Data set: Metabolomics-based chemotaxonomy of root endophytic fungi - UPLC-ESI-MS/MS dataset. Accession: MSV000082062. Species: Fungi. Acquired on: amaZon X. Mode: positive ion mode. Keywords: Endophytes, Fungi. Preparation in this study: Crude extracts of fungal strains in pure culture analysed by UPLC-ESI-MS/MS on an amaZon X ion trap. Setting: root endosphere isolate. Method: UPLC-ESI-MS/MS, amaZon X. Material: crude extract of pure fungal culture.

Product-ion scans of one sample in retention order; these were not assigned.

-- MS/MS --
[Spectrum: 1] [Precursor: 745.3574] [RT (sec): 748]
Peak	M/Z	Abundance
1	334.982	0.41
2	431.064	0.27
3	433.083	0.54
4	447.093	0.22
5	448.064	0.24
6	461.064	0.19
7	463.073	1.00
8	464.092	0.25
9	471.128	0.20
10	489.245	0.24
11	603.425	0.38
12	664.435	0.49
13	665.306	0.28
14	698.458	0.24
15	725.448	0.54
16	726.476	0.24
17	727.504	0.30
18	728.414	0.59

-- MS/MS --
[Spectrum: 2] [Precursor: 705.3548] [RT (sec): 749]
Peak	M/Z	Abundance
1	389.118	0.32
2	391.024	0.60
3	404.993	0.34
4	422.977	0.33
5	464.117	0.50
6	475.118	0.33
7	559.394	0.34
8	575.307	0.47
9	577.273	0.30
10	615.495	0.31
11	616.344	0.43
12	643.449	0.34
13	659.368	0.32
14	674.484	0.39
15	685.524	0.49
16	686.536	0.49
17	687.439	1.00
18	688.359	0.43

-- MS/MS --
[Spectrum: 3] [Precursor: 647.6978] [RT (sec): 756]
Peak	M/Z	Abundance
1	234.936	0.08
2	268.116	0.07
3	311.077	0.12
4	347.152	0.10
5	367.834	0.08
6	385.085	0.17
7	386.071	0.16
8	396.165	0.35
9	397.154	0.10
10	403.120	0.09
11	441.048	1.00
12	442.076	0.21
13	525.250	0.07
14	565.040	0.09
15	591.298	0.30
16	592.333	0.27
17	629.416	0.21
18	630.417	0.07

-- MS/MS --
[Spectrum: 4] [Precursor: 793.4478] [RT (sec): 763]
Peak	M/Z	Abundance
1	322.022	0.11
2	407.026	0.14
3	429.004	0.10
4	513.269	0.16
5	621.284	0.17
6	706.648	0.14
7	709.380	1.00
8	710.381	0.63
9	711.279	0.79
10	712.317	0.51
11	747.412	0.19
12	749.360	0.17
13	758.483	0.15
14	773.463	0.29
15	774.554	0.12
16	775.386	0.20
17	776.499	0.10
18	791.517	0.26

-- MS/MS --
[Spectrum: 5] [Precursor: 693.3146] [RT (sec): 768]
Peak	M/Z	Abundance
1	335.043	0.20
2	419.026	0.20
3	517.280	0.36
4	551.501	0.23
5	552.280	0.41
6	553.406	0.24
7	567.387	0.39
8	568.358	0.51
9	579.038	0.29
10	580.144	1.00
11	611.176	0.30
12	612.208	0.45
13	613.220	0.24
14	673.456	0.23
15	674.310	0.23
16	674.596	0.24
17	675.348	0.38
18	676.411	0.24

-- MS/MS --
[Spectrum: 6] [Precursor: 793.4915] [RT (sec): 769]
Peak	M/Z	Abundance
1	381.126	1.00
2	382.079	0.20
3	383.047	0.06
4	433.114	0.18
5	434.098	0.07
6	434.898	0.09
7	513.201	0.08
8	621.256	0.05
9	709.307	0.22
10	710.313	0.08
11	711.338	0.15
12	712.305	0.06
13	773.528	0.09
14	774.464	0.05
15	775.375	0.09
16	776.478	0.06
17	777.584	0.08
18	791.569	0.10

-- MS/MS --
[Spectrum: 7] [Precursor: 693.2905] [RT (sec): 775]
Peak	M/Z	Abundance
1	393.061	0.62
2	394.105	0.71
3	396.009	0.63
4	418.054	0.44
5	418.978	0.48
6	514.178	0.35
7	517.314	0.75
8	519.070	0.38
9	523.219	0.35
10	563.094	0.50
11	611.181	0.91
12	612.228	0.53
13	619.304	0.53
14	673.234	0.49
15	674.499	1.00
16	675.482	0.53
17	691.285	0.40
18	691.500	0.39

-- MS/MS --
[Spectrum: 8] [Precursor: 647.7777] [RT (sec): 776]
Peak	M/Z	Abundance
1	189.053	0.05
2	234.903	0.06
3	328.980	0.22
4	329.949	0.09
5	346.967	0.19
6	385.000	0.27
7	385.995	0.08
8	423.000	0.06
9	441.042	1.00
10	442.075	0.13
11	479.043	0.06
12	514.110	0.05
13	535.173	0.05
14	565.029	0.05
15	591.319	0.43
16	592.232	0.18
17	593.326	0.06
18	630.425	0.11

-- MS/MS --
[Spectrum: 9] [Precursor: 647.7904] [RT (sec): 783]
Peak	M/Z	Abundance
1	189.124	0.04
2	234.881	0.14
3	290.925	0.18
4	328.983	0.13
5	347.013	0.18
6	348.054	0.04
7	366.981	0.11
8	385.015	0.39
9	386.057	0.05
10	403.960	0.06
11	441.079	1.00
12	442.061	0.20
13	479.111	0.06
14	535.176	0.10
15	536.111	0.05
16	591.319	0.62
17	592.280	0.23
18	593.319	0.06

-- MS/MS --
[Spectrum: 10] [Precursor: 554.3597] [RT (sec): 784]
Peak	M/Z	Abundance
1	282.160	0.08
2	296.151	1.00
3	297.154	0.20
4	298.191	0.02
5	300.134	0.18
6	301.117	0.04
7	311.192	0.03
8	534.381	0.06
9	535.425	0.03

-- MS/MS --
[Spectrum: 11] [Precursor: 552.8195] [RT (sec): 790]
Peak	M/Z	Abundance
1	270.207	0.03
2	281.941	0.03
3	282.244	0.03
4	283.110	0.05
5	296.132	1.00
6	297.166	0.14
7	298.173	0.03
8	300.125	0.19
9	516.272	0.02
10	534.530	0.04
11	535.391	0.03

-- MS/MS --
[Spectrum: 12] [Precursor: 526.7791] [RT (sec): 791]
Peak	M/Z	Abundance
1	270.153	1.00
2	271.122	0.19
3	272.060	0.03
4	282.164	0.09
5	283.090	0.04
6	283.709	0.02
7	284.117	0.07
8	300.146	0.15
9	352.116	0.06
10	481.147	0.04
11	490.366	0.08
12	508.410	0.12
13	509.153	0.04

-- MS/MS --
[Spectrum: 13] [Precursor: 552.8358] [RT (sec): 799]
Peak	M/Z	Abundance
1	224.928	0.10
2	252.209	0.09
3	270.265	0.30
4	282.013	0.15
5	282.896	0.08
6	288.054	0.09
7	296.215	1.00
8	298.187	0.17
9	299.222	0.21
10	308.240	0.08
11	311.052	0.25
12	313.053	0.10
13	313.991	0.12
14	370.366	0.09
15	534.337	0.18
16	534.528	0.12
17	535.112	0.12
18	535.358	0.14

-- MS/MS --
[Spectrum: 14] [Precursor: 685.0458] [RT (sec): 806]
Peak	M/Z	Abundance
1	282.172	0.05
2	630.565	0.03
3	631.597	0.02
4	648.523	0.07
5	649.581	0.03
6	666.607	1.00
7	667.622	0.58
8	668.615	0.14

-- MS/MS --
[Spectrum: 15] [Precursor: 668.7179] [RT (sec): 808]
Peak	M/Z	Abundance
1	264.107	0.03
2	283.100	0.51
3	284.258	0.11
4	285.178	0.04
5	311.100	1.00
6	312.147	0.23
7	352.866	0.03
8	412.173	0.07
9	425.152	0.04
10	440.147	0.02
11	529.222	0.04
12	567.148	0.04
13	587.147	0.04
14	605.309	0.06
15	649.575	0.03
16	650.480	0.05
17	652.611	0.08

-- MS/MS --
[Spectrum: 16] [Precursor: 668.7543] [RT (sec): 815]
Peak	M/Z	Abundance
1	283.047	0.38
2	311.024	1.00
3	390.803	0.12
4	412.149	0.15
5	414.336	0.15
6	423.116	0.14
7	431.929	0.15
8	471.057	0.24
9	587.149	0.32
10	622.775	0.19
11	625.553	0.17
12	632.460	0.16
13	649.434	0.13
14	651.213	0.15
15	651.639	0.13
16	652.313	0.15
17	652.487	0.20
18	652.702	0.14

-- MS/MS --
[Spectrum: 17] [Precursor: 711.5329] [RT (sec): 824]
Peak	M/Z	Abundance
1	283.231	0.14
2	399.899	0.09
3	411.337	0.12
4	454.186	0.15
5	455.136	1.00
6	456.114	0.19
7	469.223	0.34
8	470.251	0.10
9	483.217	0.23
10	484.242	0.12
11	629.212	0.08
12	664.364	0.18
13	665.387	0.22
14	672.303	0.09
15	692.335	0.09
16	694.228	0.10
17	695.133	0.11
18	709.581	0.83

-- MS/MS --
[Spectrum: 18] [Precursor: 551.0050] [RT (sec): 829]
Peak	M/Z	Abundance
1	176.928	0.07
2	211.209	0.03
3	284.270	0.03
4	296.266	0.05
5	297.283	0.05
6	298.222	1.00
7	299.137	0.23
8	310.241	0.04
9	338.959	0.05
10	412.179	0.13
11	471.054	0.04
12	478.352	0.03
13	479.017	0.06
14	504.834	0.03
15	506.179	0.05
16	507.116	0.14
17	520.460	0.09
18	524.303	0.05

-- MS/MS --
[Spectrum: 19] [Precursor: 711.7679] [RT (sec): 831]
Peak	M/Z	Abundance
1	411.177	0.13
2	429.090	0.28
3	431.128	0.12
4	454.232	0.17
5	455.158	1.00
6	456.104	0.29
7	459.049	0.11
8	469.168	0.43
9	483.214	0.57
10	484.181	0.10
11	539.224	0.10
12	623.431	0.14
13	665.388	0.32
14	692.530	0.10
15	693.585	0.25
16	694.983	0.10
17	695.308	0.20
18	709.574	0.16

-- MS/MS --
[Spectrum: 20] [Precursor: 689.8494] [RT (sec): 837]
Peak	M/Z	Abundance
1	311.101	0.33
2	317.018	0.46
3	373.146	0.37
4	393.092	0.54
5	408.796	0.33
6	409.140	0.68
7	412.209	0.29
8	434.003	0.45
9	462.992	0.65
10	563.230	0.60
11	584.428	0.29
12	589.146	0.43
13	607.360	0.38
14	622.453	1.00
15	627.428	0.35
16	629.054	0.29
17	670.599	0.36
18	673.419	0.51

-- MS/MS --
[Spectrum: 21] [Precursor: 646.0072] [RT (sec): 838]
Peak	M/Z	Abundance
1	277.115	0.16
2	294.959	0.09
3	336.240	0.09
4	345.084	0.12
5	388.053	0.11
6	402.303	0.19
7	429.366	0.09
8	445.209	0.13
9	513.363	0.10
10	529.022	0.10
11	563.186	0.11
12	589.278	0.08
13	591.365	0.09
14	596.276	0.10
15	599.335	0.10
16	602.366	0.11
17	628.596	1.00
18	629.552	0.18

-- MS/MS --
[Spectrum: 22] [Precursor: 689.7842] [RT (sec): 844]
Peak	M/Z	Abundance
1	295.028	0.44
2	337.100	0.25
3	394.116	0.38
4	410.172	0.20
5	422.035	0.22
6	469.174	0.49
7	560.334	0.33
8	607.205	0.27
9	608.249	0.67
10	622.425	1.00
11	623.450	0.45
12	632.523	0.21
13	634.421	0.27
14	644.356	0.20
15	645.522	0.34
16	670.660	0.21
17	671.353	0.31
18	672.442	0.34

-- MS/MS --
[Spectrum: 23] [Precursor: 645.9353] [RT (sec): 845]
Peak	M/Z	Abundance
1	269.061	0.18
2	270.960	0.29
3	282.949	0.25
4	283.228	0.17
5	295.082	0.27
6	311.117	0.20
7	345.209	0.17
8	350.928	0.20
9	363.151	0.17
10	397.178	0.21
11	565.179	0.17
12	591.367	0.22
13	599.375	0.16
14	601.470	0.19
15	626.303	0.20
16	627.337	0.29
17	628.500	1.00
18	629.480	0.92

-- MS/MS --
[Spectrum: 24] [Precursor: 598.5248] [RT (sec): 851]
Peak	M/Z	Abundance
1	245.084	0.11
2	282.084	0.12
3	298.116	0.12
4	311.168	0.38
5	371.084	0.12
6	429.090	0.08
7	476.222	0.50
8	476.776	0.13
9	514.962	0.13
10	516.969	0.22
11	518.047	0.64
12	519.303	0.27
13	519.955	0.21
14	550.303	0.16
15	579.446	0.32
16	580.334	0.14
17	581.239	0.25
18	582.505	1.00

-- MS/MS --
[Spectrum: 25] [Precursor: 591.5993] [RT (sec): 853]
Peak	M/Z	Abundance
1	170.928	0.97
2	258.991	0.81
3	277.772	0.47
4	282.086	0.33
5	394.147	0.31
6	413.240	0.30
7	437.147	0.26
8	461.148	0.26
9	490.244	0.99
10	504.209	0.37
11	511.265	0.53
12	522.365	0.44
13	528.380	0.37
14	532.242	0.42
15	547.094	0.85
16	572.304	0.37
17	572.529	0.30
18	575.303	1.00

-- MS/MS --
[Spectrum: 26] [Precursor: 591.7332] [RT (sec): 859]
Peak	M/Z	Abundance
1	226.923	0.12
2	278.928	0.15
3	296.053	0.21
4	312.991	0.22
5	314.990	0.20
6	336.022	0.31
7	340.272	0.12
8	361.053	0.17
9	377.084	0.43
10	469.240	0.17
11	516.084	0.14
12	530.396	0.19
13	531.272	0.17
14	547.208	0.14
15	557.274	0.24
16	572.499	1.00
17	573.081	0.23
18	574.553	0.23

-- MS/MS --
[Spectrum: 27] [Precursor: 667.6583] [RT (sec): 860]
Peak	M/Z	Abundance
1	311.215	0.14
2	328.122	0.09
3	382.998	0.09
4	386.128	0.26
5	411.148	1.00
6	412.150	0.19
7	413.202	0.12
8	439.196	0.79
9	445.147	0.09
10	459.209	0.09
11	480.273	0.15
12	594.398	0.09
13	606.240	0.09
14	632.492	0.11
15	636.503	0.08
16	650.505	0.17
17	651.370	0.13
18	665.423	0.18

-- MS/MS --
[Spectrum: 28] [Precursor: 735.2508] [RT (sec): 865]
Peak	M/Z	Abundance
1	385.122	0.46
2	386.090	0.12
3	501.186	0.79
4	502.177	0.52
5	503.181	0.10
6	517.204	0.07
7	519.224	0.66
8	520.099	0.33
9	520.315	0.06
10	533.038	0.06
11	533.973	0.08
12	652.458	0.13
13	652.795	0.09
14	653.292	0.65
15	653.747	0.11
16	654.306	1.00
17	655.368	0.09
18	656.264	0.06

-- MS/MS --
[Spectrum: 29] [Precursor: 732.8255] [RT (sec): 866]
Peak	M/Z	Abundance
1	385.142	0.23
2	386.094	0.08
3	501.189	0.83
4	502.216	0.25
5	515.242	0.03
6	517.120	0.08
7	519.229	0.45
8	520.193	0.15
9	521.145	0.03
10	533.207	0.04
11	635.438	0.03
12	652.273	0.03
13	652.661	0.09
14	653.314	1.00
15	654.054	0.08
16	654.321	0.27
17	655.208	0.04

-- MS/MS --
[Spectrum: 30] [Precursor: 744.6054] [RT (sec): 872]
Peak	M/Z	Abundance
1	607.291	0.13
2	608.257	0.06
3	609.245	0.02
4	663.369	1.00
5	664.362	0.43
6	665.384	0.12
